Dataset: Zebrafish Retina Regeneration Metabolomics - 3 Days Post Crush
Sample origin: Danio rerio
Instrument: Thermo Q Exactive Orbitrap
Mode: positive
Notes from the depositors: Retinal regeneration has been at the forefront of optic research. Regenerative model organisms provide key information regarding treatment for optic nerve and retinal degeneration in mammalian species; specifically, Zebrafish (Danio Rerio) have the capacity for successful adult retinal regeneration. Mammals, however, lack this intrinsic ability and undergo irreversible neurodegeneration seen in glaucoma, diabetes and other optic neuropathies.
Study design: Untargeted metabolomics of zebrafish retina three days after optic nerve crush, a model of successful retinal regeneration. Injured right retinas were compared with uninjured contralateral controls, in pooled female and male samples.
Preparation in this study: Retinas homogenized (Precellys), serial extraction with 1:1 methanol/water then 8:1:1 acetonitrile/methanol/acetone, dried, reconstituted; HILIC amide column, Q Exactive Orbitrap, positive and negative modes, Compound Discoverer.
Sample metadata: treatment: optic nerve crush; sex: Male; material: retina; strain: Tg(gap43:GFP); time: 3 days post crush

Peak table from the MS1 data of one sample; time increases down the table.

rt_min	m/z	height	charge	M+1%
5.77	628.436	4.2e5	-	-
5.77	860.881	4.2e5	-	-
5.77	309.046	4.2e5	-	-
5.77	792.894	4.1e5	-	-
5.77	594.443	3.7e5	-	-
5.77	741.439	3.7e5	-	-
5.77	662.430	3.3e5	-	-
5.77	124.097	2.6e5	-	-
5.77	91.866	2.2e5	-	-
5.77	87.727	2.1e5	-	-
5.77	239.128	1.9e5	-	-
5.77	130.050	1.8e5	-	-
5.77	456.043	1.6e5	-	-
5.79	520.944	3.5e6	1	8
5.79	599.953	3.4e6	1	9
5.79	441.935	2.8e6	-	-
5.79	262.165	2.8e6	1	13
5.79	667.941	2.6e6	1	12
5.79	588.932	2.4e6	1	11
5.79	146.118	2.3e6	-	-
5.79	509.923	2.3e6	-	-
5.79	162.050	2.3e6	-	-
5.79	140.072	1.6e6	-	-
5.79	140.071	1.5e6	-	-
5.79	362.926	1.5e6	-	-
5.79	735.928	1.4e6	1	19
5.79	135.003	1.3e6	-	-
5.79	157.084	1.1e6	-	-
5.79	430.914	1.1e6	-	-
5.79	170.985	1.1e6	-	-
5.79	656.919	9.4e5	-	-
5.79	239.089	9.1e5	-	-
5.79	577.910	8.2e5	-	-
5.79	294.939	6.4e5	-	-
5.79	803.915	6.2e5	1	24
5.79	882.924	5.7e5	-	-
5.79	645.897	4.7e5	-	-
5.79	498.901	3.8e5	-	-
5.79	748.946	3.3e5	-	-
5.79	170.983	3.2e5	-	-
